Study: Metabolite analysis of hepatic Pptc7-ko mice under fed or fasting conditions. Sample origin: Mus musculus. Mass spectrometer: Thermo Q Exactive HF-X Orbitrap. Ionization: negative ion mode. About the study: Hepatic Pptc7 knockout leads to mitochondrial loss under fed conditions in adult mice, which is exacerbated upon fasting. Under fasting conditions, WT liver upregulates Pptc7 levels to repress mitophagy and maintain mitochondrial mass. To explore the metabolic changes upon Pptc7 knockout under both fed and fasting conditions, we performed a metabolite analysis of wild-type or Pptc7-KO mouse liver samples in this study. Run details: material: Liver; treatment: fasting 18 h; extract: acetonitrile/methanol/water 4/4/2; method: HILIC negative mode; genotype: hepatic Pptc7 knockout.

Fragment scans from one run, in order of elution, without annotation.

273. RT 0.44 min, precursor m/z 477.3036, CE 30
mz_array: [96.9591, 98.9549, 477.3042]
intensity_array: [22, 1, 100]

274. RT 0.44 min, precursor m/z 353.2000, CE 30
mz_array: [96.9591, 353.1999]
intensity_array: [4, 100]

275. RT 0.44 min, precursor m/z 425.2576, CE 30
mz_array: [96.9591, 425.2577]
intensity_array: [3, 100]

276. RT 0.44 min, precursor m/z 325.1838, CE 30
mz_array: [183.0106, 325.1841]
intensity_array: [1, 100]

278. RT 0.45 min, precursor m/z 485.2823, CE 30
mz_array: [124.0064, 125.0098, 485.2821]
intensity_array: [20, 1, 100]

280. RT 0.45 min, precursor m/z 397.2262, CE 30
mz_array: [96.9591, 339.1997, 397.2265]
intensity_array: [4, 1, 100]

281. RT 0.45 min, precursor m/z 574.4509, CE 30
mz_array: [574.4512]
intensity_array: [100]

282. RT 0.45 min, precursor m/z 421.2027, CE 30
mz_array: [339.1997]
intensity_array: [100]

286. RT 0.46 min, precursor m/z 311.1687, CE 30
mz_array: [183.0107, 274.8811, 311.1686]
intensity_array: [1, 1, 100]

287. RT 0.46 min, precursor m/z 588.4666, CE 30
mz_array: [336.2213, 350.2369, 364.2533, 588.4673]
intensity_array: [20, 12, 1, 100]

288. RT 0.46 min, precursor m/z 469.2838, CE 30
mz_array: [96.9591, 469.2838]
intensity_array: [3, 100]

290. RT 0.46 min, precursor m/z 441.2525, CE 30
mz_array: [96.9591, 441.2526]
intensity_array: [3, 100]

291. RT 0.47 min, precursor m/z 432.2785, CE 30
mz_array: [96.9591, 124.0064, 126.0021, 432.2787]
intensity_array: [19, 6, 1, 100]

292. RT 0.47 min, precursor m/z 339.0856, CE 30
mz_array: [53.9586, 61.0787, 75.0056, 93.0565, 185.0070, 199.0224, 300.0379]
intensity_array: [48, 43, 41, 45, 100, 53, 54]

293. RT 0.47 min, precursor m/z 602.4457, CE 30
mz_array: [350.2368, 364.2526, 602.4456]
intensity_array: [100, 5, 7]

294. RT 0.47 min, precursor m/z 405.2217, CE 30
mz_array: [80.9641, 287.1441, 299.1440, 390.1992, 405.2224]
intensity_array: [1, 1, 1, 5, 100]

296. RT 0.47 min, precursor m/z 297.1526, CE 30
mz_array: [183.0101, 297.1528]
intensity_array: [1, 100]

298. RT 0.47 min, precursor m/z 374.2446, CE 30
mz_array: [373.7766, 374.2448]
intensity_array: [1, 100]

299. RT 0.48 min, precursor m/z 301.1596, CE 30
mz_array: [286.1363, 301.1597]
intensity_array: [5, 100]

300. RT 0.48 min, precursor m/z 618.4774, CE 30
mz_array: [350.2367, 364.2525, 364.3588, 392.2476, 618.4774]
intensity_array: [15, 2, 1, 3, 100]

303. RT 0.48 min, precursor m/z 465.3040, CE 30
mz_array: [96.9590, 465.3042]
intensity_array: [19, 100]

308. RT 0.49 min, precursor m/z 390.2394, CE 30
mz_array: [389.7417, 390.2400]
intensity_array: [1, 100]

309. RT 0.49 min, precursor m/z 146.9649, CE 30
mz_array: [61.9873]
intensity_array: [100]

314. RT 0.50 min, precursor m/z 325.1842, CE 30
mz_array: [324.8058, 325.1841, 325.3104]
intensity_array: [1, 100, 3]

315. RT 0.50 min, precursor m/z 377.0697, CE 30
mz_array: [297.1131, 377.0700]
intensity_array: [100, 88]

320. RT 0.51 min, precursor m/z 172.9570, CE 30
mz_array: [93.0336, 154.9465, 172.9572]
intensity_array: [5, 100, 13]

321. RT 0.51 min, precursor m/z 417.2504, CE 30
mz_array: [59.0127, 132.9953, 374.2448]
intensity_array: [100, 10, 34]

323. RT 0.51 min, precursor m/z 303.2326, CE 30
mz_array: [303.2327]
intensity_array: [100]

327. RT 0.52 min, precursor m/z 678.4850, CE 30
mz_array: [303.2329, 374.2448]
intensity_array: [100, 29]

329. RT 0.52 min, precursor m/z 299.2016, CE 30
mz_array: [299.2015]
intensity_array: [100]

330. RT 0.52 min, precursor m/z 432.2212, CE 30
mz_array: [79.9563, 124.0064, 432.2212]
intensity_array: [10, 100, 57]

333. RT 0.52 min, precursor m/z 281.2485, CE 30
mz_array: [280.9432, 281.2485]
intensity_array: [1, 100]

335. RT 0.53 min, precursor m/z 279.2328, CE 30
mz_array: [261.2222, 279.2327]
intensity_array: [1, 100]

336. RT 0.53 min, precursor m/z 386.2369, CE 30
mz_array: [124.0064, 386.2371]
intensity_array: [1, 100]

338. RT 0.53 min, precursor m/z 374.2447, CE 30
mz_array: [124.0064, 374.2446]
intensity_array: [2, 100]

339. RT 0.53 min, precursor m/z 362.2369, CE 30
mz_array: [124.0064, 362.2370]
intensity_array: [1, 100]

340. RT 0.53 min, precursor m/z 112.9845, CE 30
mz_array: [68.9947, 112.9845]
intensity_array: [100, 6]

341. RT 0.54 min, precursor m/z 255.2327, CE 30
mz_array: [255.2327]
intensity_array: [100]

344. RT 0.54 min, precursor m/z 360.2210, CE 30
mz_array: [359.7791, 360.2213]
intensity_array: [1, 100]

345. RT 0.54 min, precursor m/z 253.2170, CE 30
mz_array: [252.9565, 253.2171]
intensity_array: [1, 100]

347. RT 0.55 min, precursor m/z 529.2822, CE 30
mz_array: [50.9355, 61.9872, 75.9417, 79.9563, 85.8906, 96.9591, 102.0788, 123.9686, 124.0064, 205.0415, 205.9231, 226.8415, 226.8546, 234.1291, 254.8217, 300.0299, 360.2217, 445.2607, 512.4169]
intensity_array: [8, 100, 9, 35, 11, 42, 9, 10, 41, 22, 12, 18, 18, 8, 9, 11, 14, 11, 15]

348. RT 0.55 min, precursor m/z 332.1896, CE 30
mz_array: [331.7987, 332.1901]
intensity_array: [1, 100]

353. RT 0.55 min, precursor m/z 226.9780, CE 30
mz_array: [68.9946, 112.9845]
intensity_array: [27, 100]

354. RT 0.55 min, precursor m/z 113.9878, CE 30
mz_array: [68.9947, 69.9980, 113.9880]
intensity_array: [100, 92, 14]

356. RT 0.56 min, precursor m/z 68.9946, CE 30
mz_array: [52.7161, 55.5679, 59.2440, 60.0079, 63.6562, 68.9946]
intensity_array: [2, 2, 2, 2, 2, 100]

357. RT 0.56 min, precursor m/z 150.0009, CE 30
mz_array: [149.8821, 150.0010, 150.1234]
intensity_array: [1, 100, 1]

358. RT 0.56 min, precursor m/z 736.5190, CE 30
mz_array: [736.5197]
intensity_array: [100]

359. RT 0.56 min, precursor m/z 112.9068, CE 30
mz_array: [68.9946]
intensity_array: [100]

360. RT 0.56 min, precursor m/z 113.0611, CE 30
mz_array: [68.9947]
intensity_array: [100]

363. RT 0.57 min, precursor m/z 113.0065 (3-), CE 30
mz_array: [68.9947]
intensity_array: [100]

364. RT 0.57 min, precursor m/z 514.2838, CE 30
mz_array: [514.2839]
intensity_array: [100]
